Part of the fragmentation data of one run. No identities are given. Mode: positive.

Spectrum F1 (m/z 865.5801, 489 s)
|m/z|RA %|
|---:|---:|
|605.551|100|
|606.553|48|
|607.555|12|
|603.537|6|
|341.303|5|
|267.274|5|
|184.070|4|
|265.255|3|
|604.546|3|

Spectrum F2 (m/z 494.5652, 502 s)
|m/z|RA %|
|---:|---:|
|494.569|100|
|357.237|6|
|462.335|6|
|251.048|5|

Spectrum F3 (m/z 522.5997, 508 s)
|m/z|RA %|
|---:|---:|
|522.597|100|
|184.073|17|
|339.215|3|

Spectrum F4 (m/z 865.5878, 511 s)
|m/z|RA %|
|---:|---:|
|605.551|100|
|606.554|48|
|607.560|11|
|267.270|6|
|341.307|4|
|265.251|4|

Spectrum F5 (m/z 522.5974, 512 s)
|m/z|RA %|
|---:|---:|
|522.598|100|
|184.072|17|

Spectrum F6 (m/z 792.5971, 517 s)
|m/z|RA %|
|---:|---:|
|184.073|100|
|605.550|73|
|606.554|38|
|185.076|12|
|733.515|7|
|146.983|7|
|792.590|6|
|607.558|6|
|789.618|5|
|341.306|4|

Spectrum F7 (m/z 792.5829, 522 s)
|m/z|RA %|
|---:|---:|
|184.074|100|
|605.551|55|
|606.555|29|
|185.076|7|
|607.560|6|
|146.980|6|
|733.511|5|
|792.590|5|
|789.625|5|
|341.302|4|

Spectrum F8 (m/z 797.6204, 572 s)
|m/z|RA %|
|---:|---:|
|184.073|100|
|146.981|12|
|735.521|6|
|794.596|5|
|737.507|5|
|185.076|5|
|734.521|3|
|613.520|3|

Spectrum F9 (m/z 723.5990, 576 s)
|m/z|RA %|
|---:|---:|
|723.602|100|
|184.073|10|
|185.076|1|
|361.276|1|
|337.268|1|
|720.572|1|

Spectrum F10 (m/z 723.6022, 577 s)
|m/z|RA %|
|---:|---:|
|723.603|100|
|184.073|41|
|185.076|9|
|721.591|6|
|361.270|6|

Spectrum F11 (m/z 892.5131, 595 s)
|m/z|RA %|
|---:|---:|
|305.980|100|
|892.513|76|
|283.018|34|
|306.980|16|
|889.570|10|
|888.556|10|
|303.986|9|
|184.073|8|
|284.019|6|
|606.555|6|

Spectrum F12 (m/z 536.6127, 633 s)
|m/z|RA %|
|---:|---:|
|536.616|100|
|282.279|20|
|381.798|7|
|426.809|4|
|281.296|4|
|203.052|4|
|283.277|4|

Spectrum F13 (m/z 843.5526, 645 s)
|m/z|RA %|
|---:|---:|
|843.553|100|
|184.072|13|
|87.044|8|
|649.408|6|
|563.537|5|
|823.553|5|
|417.251|5|
|146.975|4|
|322.007|4|
|707.458|4|

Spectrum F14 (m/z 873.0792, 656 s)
|m/z|RA %|
|---:|---:|
|873.078|100|
|305.980|6|
|649.404|6|
|870.524|5|
|823.545|4|
|591.375|4|
|871.514|4|
|869.510|4|
|533.333|4|
|475.279|4|

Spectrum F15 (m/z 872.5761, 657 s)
|m/z|RA %|
|---:|---:|
|872.577|100|
|305.979|9|
|869.515|9|
|591.371|8|
|823.543|8|
|707.462|7|
|417.245|6|
|533.328|6|
|766.501|5|
|649.416|5|

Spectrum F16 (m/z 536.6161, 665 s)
|m/z|RA %|
|---:|---:|
|536.613|100|
|282.279|11|
|426.798|6|
|299.311|6|
|284.333|4|
|381.802|4|
|489.797|4|
|354.821|4|
|379.794|3|

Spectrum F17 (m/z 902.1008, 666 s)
|m/z|RA %|
|---:|---:|
|902.097|100|
|475.289|5|
|650.421|4|
|417.241|4|
|649.423|4|
|899.115|4|
|577.522|3|
|707.448|3|
|591.362|3|
|766.495|3|

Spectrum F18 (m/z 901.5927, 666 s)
|m/z|RA %|
|---:|---:|
|901.597|100|
|200.122|7|
|899.112|5|
|417.240|5|
|87.044|5|
|707.463|4|
|649.423|4|
|823.539|4|
|899.621|4|
|475.292|4|

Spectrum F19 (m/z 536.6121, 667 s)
|m/z|RA %|
|---:|---:|
|536.615|100|
|282.279|15|
|283.279|5|
|408.794|4|
|534.602|4|
|381.800|3|

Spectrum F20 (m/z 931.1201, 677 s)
|m/z|RA %|
|---:|---:|
|931.122|100|
|577.520|11|
|603.537|8|
|475.287|5|
|649.403|5|
|707.460|4|
|157.127|4|
|417.249|3|
|533.329|3|
|929.140|3|

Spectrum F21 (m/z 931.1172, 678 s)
|m/z|RA %|
|---:|---:|
|931.120|100|
|577.521|10|
|603.532|9|
|928.652|7|
|578.524|7|
|87.044|5|
|591.373|5|
|707.453|4|
|929.133|4|
|533.329|4|

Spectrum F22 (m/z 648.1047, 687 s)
|m/z|RA %|
|---:|---:|
|648.102|100|
|510.837|7|
|563.371|5|
|621.426|5|
|632.413|5|

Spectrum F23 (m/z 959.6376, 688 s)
|m/z|RA %|
|---:|---:|
|959.639|100|
|957.663|9|
|649.415|7|
|957.162|6|
|200.120|6|
|533.335|5|
|707.466|5|
|591.372|5|
|881.587|5|
|765.500|4|

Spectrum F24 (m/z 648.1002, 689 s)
|m/z|RA %|
|---:|---:|
|648.103|100|
|632.424|7|
|632.091|7|

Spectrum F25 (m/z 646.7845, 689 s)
|m/z|RA %|
|---:|---:|
|632.410|100|
|475.297|94|
|632.084|86|

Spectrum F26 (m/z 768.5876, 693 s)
|m/z|RA %|
|---:|---:|
|184.072|100|
|768.591|33|
|709.515|27|
|563.540|14|
|146.983|12|
|710.512|9|
|185.079|6|

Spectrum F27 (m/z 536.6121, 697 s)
|m/z|RA %|
|---:|---:|
|536.613|100|
|283.282|4|
|282.274|3|

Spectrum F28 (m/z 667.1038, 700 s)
|m/z|RA %|
|---:|---:|
|667.102|100|
|651.772|9|
|423.263|7|
|475.288|6|
|651.436|6|
|510.334|5|
|452.281|5|
|447.292|4|

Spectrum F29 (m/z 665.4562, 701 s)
|m/z|RA %|
|---:|---:|
|533.333|100|
|651.773|97|
|200.123|83|
|652.456|72|
|423.249|71|
|475.286|69|

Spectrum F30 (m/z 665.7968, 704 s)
|m/z|RA %|
|---:|---:|
|87.044|100|
|417.247|73|
|117.090|67|
|533.320|65|
|651.763|60|

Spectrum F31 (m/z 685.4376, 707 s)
|m/z|RA %|
|---:|---:|
|685.437|100|
|683.447|3|

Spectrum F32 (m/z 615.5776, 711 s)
|m/z|RA %|
|---:|---:|
|615.580|100|

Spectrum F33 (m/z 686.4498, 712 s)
|m/z|RA %|
|---:|---:|
|686.451|100|
|591.375|7|
|452.304|6|
|670.803|6|
|671.109|5|
|671.445|5|
|87.048|4|
|452.795|4|
|394.248|4|

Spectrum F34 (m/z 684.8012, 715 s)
|m/z|RA %|
|---:|---:|
|475.291|100|
|671.448|88|
|591.372|85|
|423.271|79|
|671.130|72|
|394.244|71|
|670.783|71|
|417.246|60|

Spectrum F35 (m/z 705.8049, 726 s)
|m/z|RA %|
|---:|---:|
|705.804|100|
|690.469|9|
|591.368|7|
|394.247|7|
|649.410|6|

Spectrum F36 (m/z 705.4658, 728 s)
|m/z|RA %|
|---:|---:|
|705.466|100|
|423.767|8|
|510.329|8|
|690.126|8|
|568.369|7|
|591.365|6|
|690.461|6|

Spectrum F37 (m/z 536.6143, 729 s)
|m/z|RA %|
|---:|---:|
|536.615|100|
|282.279|11|

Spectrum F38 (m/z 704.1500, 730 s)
|m/z|RA %|
|---:|---:|
|539.345|100|
|690.458|96|
|568.363|89|
|510.330|86|
|414.255|83|
|417.250|76|
|200.126|74|
|452.285|71|

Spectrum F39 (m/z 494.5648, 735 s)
|m/z|RA %|
|---:|---:|
|494.567|100|
|493.240|5|

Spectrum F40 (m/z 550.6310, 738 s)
|m/z|RA %|
|---:|---:|
|550.630|100|
|282.312|11|

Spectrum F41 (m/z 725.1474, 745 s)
|m/z|RA %|
|---:|---:|
|725.147|100|
|709.808|9|
|685.432|9|
|710.154|8|
|709.471|7|
|510.328|6|

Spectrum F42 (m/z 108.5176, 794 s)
|m/z|RA %|
|---:|---:|
|57.937|100|
|97.009|95|
|106.015|83|
|88.004|70|
|101.949|51|
|90.949|48|
|92.949|29|

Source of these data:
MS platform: maXis
Study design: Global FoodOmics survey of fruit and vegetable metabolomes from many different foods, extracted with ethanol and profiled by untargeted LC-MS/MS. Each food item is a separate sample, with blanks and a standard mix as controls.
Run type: blank
Method: C18 RP-UHPLC positive maXis
Title: GFOP - Food - Plate16 fruit/veg
